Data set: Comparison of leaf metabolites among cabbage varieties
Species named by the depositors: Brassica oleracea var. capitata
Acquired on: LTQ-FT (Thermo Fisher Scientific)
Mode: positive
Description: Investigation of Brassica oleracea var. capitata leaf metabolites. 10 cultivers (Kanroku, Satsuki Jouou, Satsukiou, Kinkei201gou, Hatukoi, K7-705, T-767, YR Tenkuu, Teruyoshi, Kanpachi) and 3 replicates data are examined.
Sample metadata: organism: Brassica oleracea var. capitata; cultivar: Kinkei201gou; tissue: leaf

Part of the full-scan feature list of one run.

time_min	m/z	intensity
41.05	1118.794	9.1e3
41.05	726.525	7.9e3
41.08	480.157	1.4e4
41.08	834.504	1.4e4
41.08	812.418	1.1e4
41.08	810.454	1.1e4
41.08	1101.768	8.3e3
41.11	345.282	9.0e3
41.11	850.526	8.8e3
41.11	811.440	7.7e3
41.14	541.281	3.5e4
41.14	532.348	1.7e4
41.14	378.018	1.1e4
41.14	556.173	9.3e3
41.17	454.291	4.3e4
41.17	515.321	2.8e4
41.17	382.029	2.6e4
41.20	710.470	1.3e4
41.20	376.287	8.9e3
41.23	575.503	1.1e4
41.23	850.498	9.0e3
41.23	1102.636	9.0e3
41.26	379.045	1.1e4
41.29	308.000	2.8e4
41.29	683.464	1.9e4
41.29	223.503	1.0e4
41.29	669.376	9.7e3
41.29	1119.768	7.9e3
41.33	851.548	2.8e4
41.33	309.997	2.0e4
41.33	1123.717	1.9e4
41.33	545.943	1.2e4
41.33	359.261	1.1e4
41.33	469.361	7.8e3
41.36	834.522	6.0e4
41.36	1315.738	1.3e4
41.39	253.086	2.8e4
41.39	596.475	1.2e4
41.39	1139.576	9.3e3
41.39	725.438	8.9e3
41.39	1120.655	8.9e3
41.39	688.490	8.7e3
41.42	694.452	1.9e4
41.42	810.938	1.3e4
41.46	610.296	1.6e4
41.46	778.524	1.3e4
41.46	687.487	1.1e4
41.46	540.592	1.1e4
41.46	727.493	1.1e4
41.49	665.495	1.7e4
41.49	315.093	1.4e4
41.49	701.474	7.7e3
41.52	266.232	3.6e4
41.55	693.449	3.8e4
41.55	341.250	1.2e4
41.55	640.285	9.9e3
41.55	810.454	9.9e3
41.55	824.545	9.6e3
41.55	1125.610	8.9e3
41.59	779.542	4.5e4
41.59	608.267	1.0e4
41.62	338.341	3.2e4
41.62	735.480	1.3e4
41.62	378.018	1.3e4
41.65	309.997	2.2e4
41.65	447.250	8.7e3
41.65	778.558	8.4e3
41.65	378.049	7.6e3
41.69	469.353	4.9e4
41.69	223.499	1.4e4
41.69	377.047	1.2e4
41.69	835.492	8.1e3
41.72	726.378	1.1e4
41.72	833.560	7.8e3
41.72	725.467	7.4e3
41.75	612.208	1.5e4
41.75	696.468	1.4e4
41.75	836.521	1.1e4
41.75	729.526	9.3e3
41.75	612.289	9.1e3
41.75	381.028	7.7e3
41.78	599.409	2.9e4
41.78	1146.753	1.3e4
41.78	1119.797	7.5e3
41.81	266.232	2.8e4
41.81	551.853	2.1e4
41.81	759.481	1.4e4
41.81	1219.781	1.3e4
41.81	684.468	9.1e3
41.81	810.954	7.8e3
41.81	699.459	7.3e3
41.84	358.368	2.7e4
41.84	496.323	1.9e4
41.84	480.157	1.8e4
41.84	249.206	1.2e4
41.84	833.540	1.2e4
41.84	575.503	9.3e3
41.87	380.037	2.5e4
41.87	1123.718	1.8e4
41.87	669.449	1.1e4
